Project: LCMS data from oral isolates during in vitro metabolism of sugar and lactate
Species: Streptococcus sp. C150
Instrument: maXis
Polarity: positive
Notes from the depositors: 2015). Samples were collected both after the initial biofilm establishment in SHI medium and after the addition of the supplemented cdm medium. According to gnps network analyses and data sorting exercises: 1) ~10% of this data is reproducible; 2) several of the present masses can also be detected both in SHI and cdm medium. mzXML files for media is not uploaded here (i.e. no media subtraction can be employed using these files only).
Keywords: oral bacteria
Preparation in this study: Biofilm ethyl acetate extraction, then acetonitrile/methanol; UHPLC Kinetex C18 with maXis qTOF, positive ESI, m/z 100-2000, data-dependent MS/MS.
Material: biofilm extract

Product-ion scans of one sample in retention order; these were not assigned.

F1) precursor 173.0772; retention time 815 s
m/z	RelativeIntensity %
133.079	9
145.077	14
147.093	12
148.979	8
160.110	15
171.105	10
173.078	100

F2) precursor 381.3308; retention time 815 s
m/z	RelativeIntensity %
107.965	8
134.015	8
158.962	8
184.893	4
226.948	7
243.944	7
340.364	4
340.955	6
342.228	6
343.208	5
379.248	7
381.334	100

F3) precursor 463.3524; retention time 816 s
m/z	RelativeIntensity %
129.989	4
133.100	3
149.093	4
200.948	4
214.263	4
242.288	9
257.043	5
346.334	4
349.791	4
360.699	4
422.307	3
460.332	3
461.337	16
463.355	100

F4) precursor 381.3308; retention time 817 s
m/z	RelativeIntensity %
107.967	7
108.950	8
129.047	8
147.117	7
158.967	15
226.950	12
243.938	11
252.877	7
313.028	7
315.011	9
353.366	7
379.334	9
381.334	100

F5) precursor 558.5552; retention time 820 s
m/z	RelativeIntensity %
135.000	23
136.009	17
158.963	13
171.019	12
200.948	21
201.965	15
228.180	12
273.258	13
336.888	12
338.344	13
353.918	20
384.288	13
501.416	13
558.553	100

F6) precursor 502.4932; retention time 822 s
m/z	RelativeIntensity %
248.927	10
265.276	11
320.868	11
429.717	12
434.923	10
446.319	15
459.316	28
461.339	27
462.345	11
463.356	100
464.359	25
499.333	11
500.525	21
502.494	72

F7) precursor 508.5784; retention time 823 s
m/z	RelativeIntensity %
135.002	7
156.941	7
191.178	5
226.945	8
244.977	5
256.297	6
283.265	6
382.332	6
437.242	6
465.329	6
465.370	10
490.408	6
506.604	6
508.581	100

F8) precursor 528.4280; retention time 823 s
m/z	RelativeIntensity %
135.006	20
136.006	20
226.950	21
244.146	19
390.981	20
461.336	28
481.515	31
525.323	21
525.603	51
526.368	21
526.409	27
526.528	20
526.614	41
528.434	100

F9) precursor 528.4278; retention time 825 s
m/z	RelativeIntensity %
135.001	24
174.072	23
184.894	26
190.140	23
250.245	24
253.888	22
258.280	27
302.934	24
326.886	28
336.929	28
488.470	23
525.609	100
526.376	26
528.431	80

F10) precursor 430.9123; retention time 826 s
m/z	RelativeIntensity %
158.967	26
160.121	10
177.068	13
226.952	100
261.108	9
291.264	15
294.951	10
387.322	9
390.186	8
391.099	13
428.349	9
428.843	6
429.311	16
429.367	15

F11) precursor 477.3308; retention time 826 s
m/z	RelativeIntensity %
99.117	73
135.004	59
200.201	61
226.952	78
228.238	62
270.977	65
284.295	67
339.091	60
340.959	61
365.892	59
383.758	76
390.245	64
475.324	95
477.337	100

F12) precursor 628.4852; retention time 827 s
m/z	RelativeIntensity %
129.986	6
150.127	34
151.131	7
200.959	7
270.980	7
302.210	6
341.165	6
343.233	7
421.934	7
497.373	6
560.501	100
561.502	38
562.512	8
626.507	9

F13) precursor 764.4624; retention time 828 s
m/z	RelativeIntensity %
150.129	9
158.962	16
223.996	9
226.951	100
243.950	16
245.229	9
247.024	9
288.942	9
420.880	9
436.322	9
474.942	9
479.250	9
561.515	11
696.654	9

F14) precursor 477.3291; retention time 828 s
m/z	RelativeIntensity %
107.965	41
135.002	73
173.081	48
179.113	36
195.122	44
256.269	61
268.955	42
270.978	57
352.910	36
438.095	36
459.333	37
475.330	63
475.810	36
477.324	100

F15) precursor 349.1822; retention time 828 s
m/z	RelativeIntensity %
122.098	12
129.991	10
171.993	9
244.846	6
264.269	6
303.180	11
320.152	7
335.152	9
336.165	8
347.149	7
347.220	9
349.182	100

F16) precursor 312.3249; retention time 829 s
m/z	RelativeIntensity %
107.965	14
135.005	6
158.964	11
168.059	8
226.956	18
243.945	10
268.991	7
295.115	11
296.145	12
310.154	10
312.327	100

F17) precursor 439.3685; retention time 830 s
m/z	RelativeIntensity %
135.007	8
167.008	8
173.081	8
175.954	7
216.922	7
244.939	8
295.334	8
303.142	6
325.286	7
355.220	8
436.345	7
437.236	8
437.349	15
439.373	100

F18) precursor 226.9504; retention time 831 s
m/z	RelativeIntensity %
100.080	56
111.123	79
128.143	100
143.156	83
144.960	55
158.961	56
166.168	86
168.072	69
184.199	64
187.100	76
205.005	58
208.172	71
211.118	70
225.132	61

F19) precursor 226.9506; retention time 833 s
m/z	RelativeIntensity %
97.101	61
114.951	75
131.087	63
139.983	57
142.161	78
158.960	100
166.063	39
170.156	78
183.098	83
184.163	63
184.202	61
208.172	84
210.782	43
211.140	45

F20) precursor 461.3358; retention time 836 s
m/z	RelativeIntensity %
173.078	17
175.153	17
200.947	18
225.100	17
254.182	21
265.957	26
280.143	19
390.972	22
419.322	20
420.304	20
443.355	18
459.221	17
459.332	58
461.336	100

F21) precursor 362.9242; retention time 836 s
m/z	RelativeIntensity %
150.125	16
158.961	41
159.962	11
178.982	10
210.992	10
225.927	19
226.952	100
230.062	14
240.234	11
243.102	22
331.333	13
342.297	12
349.334	22
361.356	13

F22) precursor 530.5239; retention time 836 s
m/z	RelativeIntensity %
135.003	14
150.127	10
177.052	12
195.097	12
226.953	28
228.231	11
252.881	17
270.982	12
275.195	10
326.896	14
406.952	11
509.433	10
528.555	10
530.524	100

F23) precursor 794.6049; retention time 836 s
m/z	RelativeIntensity %
129.986	11
190.131	11
202.990	11
216.919	19
217.107	12
226.954	11
282.928	13
295.877	11
495.258	11
512.353	11
557.512	13
731.436	12
756.358	11
794.614	100

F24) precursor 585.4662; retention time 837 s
m/z	RelativeIntensity %
150.130	10
221.155	9
226.951	10
245.111	9
270.976	9
272.909	9
284.306	11
316.980	15
378.841	9
379.911	14
419.913	9
531.870	10
583.372	9
585.466	100

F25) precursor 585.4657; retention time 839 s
m/z	RelativeIntensity %
107.965	7
135.003	7
217.107	7
242.928	6
270.984	10
301.173	7
309.246	7
312.155	7
381.927	8
447.901	12
458.344	7
475.341	8
583.474	10
585.467	100

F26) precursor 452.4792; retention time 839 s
m/z	RelativeIntensity %
135.003	10
142.155	14
150.133	8
152.083	8
200.192	14
228.236	30
256.260	39
314.999	10
336.895	10
385.166	8
408.902	12
409.332	10
450.339	9
452.481	100

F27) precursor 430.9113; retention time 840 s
m/z	RelativeIntensity %
90.979	10
150.125	9
158.965	18
226.951	100
227.840	9
269.138	11
269.948	11
277.936	10
362.915	11
373.347	9
374.338	9
387.047	7
392.083	14
429.325	9

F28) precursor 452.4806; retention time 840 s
m/z	RelativeIntensity %
135.003	9
182.009	10
214.210	8
228.232	19
247.021	11
256.261	23
284.299	10
304.286	8
316.179	11
383.297	10
404.919	8
437.337	10
450.360	8
452.481	100

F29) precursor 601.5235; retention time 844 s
m/z	RelativeIntensity %
150.130	8
158.966	6
164.985	6
226.952	10
264.197	7
270.989	6
271.979	6
299.163	6
313.316	7
397.952	6
464.895	10
569.503	18
599.472	18
601.524	100

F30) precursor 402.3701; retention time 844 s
m/z	RelativeIntensity %
119.086	16
129.984	12
132.084	13
133.086	14
150.090	69
151.092	24
197.970	13
226.943	13
255.214	12
268.009	14
309.092	12
340.352	14
400.304	12
402.373	100
